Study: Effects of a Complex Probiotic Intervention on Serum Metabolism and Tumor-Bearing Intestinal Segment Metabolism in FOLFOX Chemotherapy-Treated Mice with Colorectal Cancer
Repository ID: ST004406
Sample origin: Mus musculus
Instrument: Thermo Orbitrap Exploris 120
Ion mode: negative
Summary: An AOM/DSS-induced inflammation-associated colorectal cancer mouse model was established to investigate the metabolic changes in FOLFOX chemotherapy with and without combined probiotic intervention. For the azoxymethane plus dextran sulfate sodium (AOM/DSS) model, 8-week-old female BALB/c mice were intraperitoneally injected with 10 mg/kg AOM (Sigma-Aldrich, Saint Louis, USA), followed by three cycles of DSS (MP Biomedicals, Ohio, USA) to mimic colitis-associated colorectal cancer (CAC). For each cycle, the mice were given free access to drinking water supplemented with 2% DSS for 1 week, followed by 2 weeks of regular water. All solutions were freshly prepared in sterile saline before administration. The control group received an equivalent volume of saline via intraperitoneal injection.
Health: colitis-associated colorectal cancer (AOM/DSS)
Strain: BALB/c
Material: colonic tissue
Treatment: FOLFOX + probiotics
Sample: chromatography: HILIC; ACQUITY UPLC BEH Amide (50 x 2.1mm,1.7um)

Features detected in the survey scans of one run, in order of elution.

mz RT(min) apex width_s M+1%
770.369 1.94 2.9e5 3 -
1014.451 1.94 2.8e5 3 -
819.621 1.94 2.7e5 5 65
169.040 1.94 1.9e5 4 -
582.339 1.94 1.9e5 3 -
494.360 1.94 1.8e5 3 -
365.089 1.94 1.2e5 4 -
395.059 1.95 1.4e6 5 16
746.371 1.95 1.4e6 3 46
596.391 1.95 9.9e5 3 35
566.380 1.95 9.8e5 3 -
453.164 1.95 8.3e5 3 -
265.118 1.95 8.1e5 3 -
390.168 1.95 8.0e5 3 -
129.019 1.95 7.4e5 31 -
290.059 1.95 5.9e5 9 -
291.055 1.95 5.7e5 4 -
307.033 1.95 4.6e5 4 -
221.011 1.95 4.3e5 5 -
543.303 1.95 3.2e5 4 -
822.584 1.95 3.0e5 5 -
620.129 1.95 2.7e5 7 -
552.328 1.95 2.4e5 3 -
608.294 1.95 2.1e5 3 -
626.534 1.95 1.7e5 6 -
581.260 1.95 1.6e5 5 -
573.128 1.95 1.5e5 4 -
215.139 1.96 1.2e6 3 -
352.049 1.96 1.0e6 11 -
273.127 1.96 9.4e5 2 -
466.292 1.96 7.9e5 3 -
353.054 1.96 7.6e5 10 -
368.023 1.96 6.9e5 9 -
261.045 1.96 4.8e5 7 -
438.124 1.96 3.3e5 3 -
346.062 1.96 2.9e5 3 -
204.047 1.96 2.9e5 5 -
565.285 1.96 2.2e5 4 -
341.004 1.96 2.0e5 7 -
368.046 1.96 1.8e5 3 -
214.108 1.96 1.6e5 6 -
720.356 1.97 1.0e6 3 41
570.376 1.97 8.9e5 3 32
145.050 1.97 8.4e5 4 -
249.078 1.97 7.6e5 4 -
474.342 1.97 5.3e5 3 -
241.092 1.97 5.0e5 3 -
261.054 1.97 4.4e5 20 -
293.113 1.97 2.8e5 3 -
271.227 1.97 2.3e5 3 -
901.697 1.97 2.2e5 5 -
466.328 1.98 1.4e6 3 26
171.027 1.98 1.3e6 9 -
537.254 1.98 4.6e5 3 -
543.339 1.98 4.1e5 3 -
210.037 1.98 3.9e5 9 -
377.195 1.98 3.7e5 2 -
553.228 1.98 2.9e5 3 -
211.082 1.98 2.5e5 3 -
275.057 1.98 2.4e5 9 -
98.020 1.98 2.3e5 7 -
189.975 1.98 2.0e5 9 -
289.036 1.98 1.9e5 9 -
747.515 1.98 1.5e5 5 -
133.031 1.98 1.4e5 7 -
749.529 1.98 1.2e5 4 -
122.024 2.00 3.1e5 3 -
450.260 2.00 2.8e5 3 -
325.031 2.00 2.4e5 8 -
231.035 2.00 2.4e5 10 -
159.029 2.00 1.8e5 9 -
169.061 2.00 1.4e5 7 -
269.211 2.00 1.1e5 5 -
247.013 2.01 5.2e5 12 -
174.001 2.01 4.1e5 9 -
171.014 2.01 2.7e5 11 -
313.118 2.01 2.1e5 5 -
235.973 2.01 1.5e5 8 -
100.029 2.01 1.4e5 25 -
98.028 2.02 2.1e5 19 -
551.085 2.02 2.0e5 9 -
330.202 2.02 1.4e5 7 -
287.062 2.02 1.3e5 4 -
417.320 2.02 1.2e5 7 -
453.001 2.02 1.1e5 9 -
283.081 2.03 1.3e6 3 -
560.273 2.03 2.9e5 3 -
259.129 2.03 2.5e5 3 -
400.190 2.03 1.7e5 4 -
99.021 2.03 1.3e5 16 -
109.040 2.04 7.1e5 9 -
98.028 2.04 2.8e5 21 -
98.021 2.04 2.7e5 9 -
239.986 2.04 2.7e5 3 -
347.036 2.04 2.6e5 3 -
171.040 2.04 2.6e5 19 -
196.047 2.04 2.5e5 4 -
307.042 2.04 2.2e5 3 -
793.579 2.04 1.7e5 7 -
180.077 2.04 1.4e5 21 -
